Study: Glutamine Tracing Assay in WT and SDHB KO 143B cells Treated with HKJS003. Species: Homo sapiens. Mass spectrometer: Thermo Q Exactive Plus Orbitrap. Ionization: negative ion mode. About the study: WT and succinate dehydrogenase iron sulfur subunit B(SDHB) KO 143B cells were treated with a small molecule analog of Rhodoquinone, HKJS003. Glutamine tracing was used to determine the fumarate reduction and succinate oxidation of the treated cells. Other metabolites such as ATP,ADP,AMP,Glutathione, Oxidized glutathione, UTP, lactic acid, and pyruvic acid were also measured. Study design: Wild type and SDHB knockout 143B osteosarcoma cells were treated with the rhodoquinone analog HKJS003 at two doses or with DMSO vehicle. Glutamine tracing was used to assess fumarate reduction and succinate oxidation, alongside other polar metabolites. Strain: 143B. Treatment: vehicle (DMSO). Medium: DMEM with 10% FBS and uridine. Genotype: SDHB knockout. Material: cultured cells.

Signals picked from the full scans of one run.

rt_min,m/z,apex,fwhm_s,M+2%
7.47,156.056,9.6e4,17,-
7.47,202.803,8.8e4,10,-
7.47,337.899,8.2e4,17,-
7.47,174.078,8.2e4,6,-
7.47,146.054,7.5e4,10,-
7.47,146.862,7.5e4,17,-
7.47,369.128,6.9e4,12,-
7.47,119.060,6.9e4,12,-
7.47,426.995,6.8e4,7,-
7.47,195.010,6.7e4,10,-
7.47,208.845,6.5e4,12,-
7.47,328.116,5.7e4,12,-
7.48,302.990,1.4e5,7,59
7.48,244.167,1.2e5,10,-
7.48,289.909,7.2e4,10,-
7.50,114.030,3.9e5,12,-
7.50,78.958,3.4e5,22,-
7.50,311.094,2.8e5,22,-
7.50,306.077,2.6e5,23,-
7.50,192.051,2.4e5,10,-
7.50,311.912,2.4e5,18,-
7.50,145.061,2.3e5,12,-
7.50,220.049,2.2e5,19,-
7.50,233.924,1.9e5,22,-
7.50,268.801,1.9e5,13,-
7.50,193.013,1.9e5,13,-
7.50,97.003,1.8e5,14,-
7.50,252.055,1.4e5,11,-
7.50,132.945,1.3e5,22,-
7.50,267.035,1.2e5,12,-
7.50,266.804,1.1e5,12,-
7.50,158.046,1.1e5,20,-
7.50,108.038,9.6e4,17,-
7.50,132.019,8.5e4,16,-
7.50,154.880,8.4e4,13,-
7.50,190.892,6.8e4,10,-
7.50,188.093,6.7e4,16,-
7.50,304.016,5.9e4,10,-
7.52,96.921,4.1e5,25,-
7.52,169.097,3.1e5,22,-
7.52,157.907,2.5e5,23,-
7.52,204.089,1.2e5,10,-
7.52,144.865,1.1e5,19,-
7.52,383.143,7.9e4,13,-
7.52,227.070,7.8e4,6,-
7.52,333.916,6.9e4,12,-
7.52,162.030,6.3e4,7,-
7.52,230.068,6.3e4,9,-
7.52,282.111,5.8e4,7,-
7.52,338.895,5.4e4,17,-
7.53,276.932,3.7e5,19,-
7.53,420.109,1.9e5,14,-
7.53,441.001,6.1e4,12,-
7.55,336.899,3.2e5,18,-
7.55,197.957,3.2e5,20,-
7.55,363.023,3.1e5,13,-
7.55,364.890,2.1e5,20,46
7.55,310.902,1.9e5,20,-
7.55,206.072,1.4e5,12,-
7.55,174.946,1.4e5,20,-
7.55,234.922,1.2e5,22,-
7.55,259.921,1.2e5,19,-
7.55,275.936,1.0e5,19,-
7.55,286.047,9.4e4,8,-
7.55,335.903,9.1e4,16,-
7.55,371.009,9.0e4,12,-
7.55,362.027,8.5e4,12,-
7.55,159.905,7.2e4,16,-
7.55,311.042,7.2e4,9,-
7.55,177.859,6.8e4,13,-
7.55,288.120,6.3e4,12,-
7.55,315.905,6.1e4,16,-
7.55,103.034,6.0e4,10,-
7.55,278.929,5.3e4,12,-
7.55,396.865,7.6e4,14,-
7.55,389.020,6.3e4,12,-
7.57,207.068,4.8e5,14,-
7.57,91.029,4.4e5,4,-
7.57,252.942,3.7e5,20,-
7.57,134.883,2.4e5,19,-
7.57,257.925,1.9e5,19,-
7.57,292.892,1.8e5,17,-
7.57,94.003,1.5e5,17,-
7.57,120.019,1.5e5,16,-
7.57,165.077,1.0e5,10,-
7.57,419.117,9.0e4,13,-
7.57,277.932,9.0e4,13,-
7.57,371.137,8.1e4,10,-
7.57,137.046,7.7e4,9,-
7.57,328.925,7.3e4,19,-
7.57,445.158,5.5e4,10,-
7.57,254.939,1.5e5,21,-
7.57,236.928,6.8e4,14,-
7.59,346.891,2.8e5,18,-
7.59,234.931,1.6e5,19,-
7.59,247.041,1.1e5,25,-
7.59,251.945,1.1e5,13,-
7.59,253.942,9.4e4,14,-
7.59,260.918,8.1e4,18,-
7.59,200.951,8.1e4,17,-
7.59,159.030,7.7e4,16,-
7.59,302.928,6.0e4,14,-
7.59,113.060,5.4e4,6,-
7.60,370.869,1.1e5,17,-
7.62,199.954,1.6e5,20,-
7.62,108.901,1.5e5,29,-
7.62,348.087,8.7e4,11,-
7.62,253.084,5.8e4,13,-
7.64,196.064,1.4e5,23,-
7.64,348.888,1.0e5,19,-
7.64,320.093,7.6e4,11,-
7.64,239.115,6.7e4,12,-
7.64,137.023,6.1e4,6,-
7.67,248.054,2.3e5,22,-
7.67,208.086,1.4e5,13,-
7.67,203.069,7.1e4,6,-
7.67,193.979,6.9e4,10,-
7.67,151.039,6.3e4,6,-
7.67,268.914,6.1e4,13,-
7.67,96.972,5.7e4,10,-
7.67,286.880,2.1e5,13,-
7.69,207.089,2.1e5,16,-
7.69,288.877,1.6e5,14,-
7.69,161.056,1.5e5,17,-
7.69,140.975,1.3e5,12,-
7.69,163.039,9.8e4,37,-
7.69,142.972,9.5e4,13,-
7.69,89.013,9.1e4,29,-
7.69,133.045,7.6e4,9,-
7.69,195.976,7.6e4,9,-
7.69,328.062,7.2e4,13,-
7.69,135.019,6.4e4,10,-
7.72,112.998,1.9e5,26,-
7.72,146.866,1.8e5,17,-
7.72,180.859,8.1e4,25,-
7.72,87.971,6.4e4,7,-
7.72,144.991,5.7e4,6,-
7.74,287.142,4.4e5,13,-
7.74,160.061,2.3e5,12,-
7.74,326.065,2.1e5,12,-
7.74,287.912,2.1e5,6,-
7.74,144.869,1.7e5,20,-
7.74,154.946,1.6e5,25,-
7.74,176.056,1.5e5,10,-
7.74,209.094,1.3e5,14,-
7.74,70.945,1.1e5,17,-
7.74,110.898,1.1e5,22,-
7.74,72.942,1.1e5,16,-
7.74,203.103,1.1e5,6,-
7.74,175.072,1.0e5,6,-
7.74,248.071,8.2e4,16,-
7.74,189.088,7.7e4,6,-
7.74,346.879,7.5e4,20,-
7.74,192.889,6.0e4,7,-
7.74,279.048,5.9e4,13,-
7.74,282.034,3.4e5,7,-
7.74,438.985,8.9e4,9,-
7.74,284.030,6.2e4,9,-
7.74,358.126,5.5e4,25,-
7.76,318.010,4.0e5,8,-
7.76,268.902,1.7e5,4,-
7.76,205.052,1.2e5,6,-
7.76,250.093,9.1e4,10,-
7.76,270.899,8.8e4,6,-
7.76,329.153,8.3e4,18,-
7.76,233.043,7.5e4,10,-
7.76,236.078,6.0e4,10,-
7.76,293.082,5.3e4,4,-
7.77,241.029,1.9e5,6,-
7.77,327.037,5.6e4,7,-
7.77,240.033,5.3e4,4,-
7.79,217.018,3.1e5,7,-
7.79,121.032,2.5e5,33,-
7.79,217.021,2.5e5,7,-
7.79,211.974,2.2e5,6,-
7.79,116.034,2.1e5,47,-
7.79,239.077,2.0e5,9,-
7.79,158.081,2.0e5,36,-
7.79,213.971,1.6e5,7,-
7.79,105.018,1.5e5,41,-
7.79,218.103,1.5e5,47,-
7.79,360.011,1.5e5,7,-
7.79,247.920,1.1e5,6,-
7.79,328.169,1.0e5,7,-
7.79,309.096,9.8e4,5,-
7.79,236.105,9.4e4,10,-
7.79,230.986,5.9e4,9,-
7.79,243.026,5.5e4,6,-
7.79,245.924,1.2e5,5,-
7.79,471.079,7.9e4,7,-
7.79,507.056,5.4e4,7,-
7.81,91.029,4.3e5,10,-
7.81,120.056,3.6e5,6,-
7.81,71.012,3.1e5,6,-
7.81,248.919,3.0e5,8,-
7.81,134.864,2.2e5,14,-
7.81,169.833,2.0e5,7,-
7.81,187.097,2.0e5,43,-
7.81,102.018,1.4e5,26,-
7.81,97.972,1.3e5,22,-
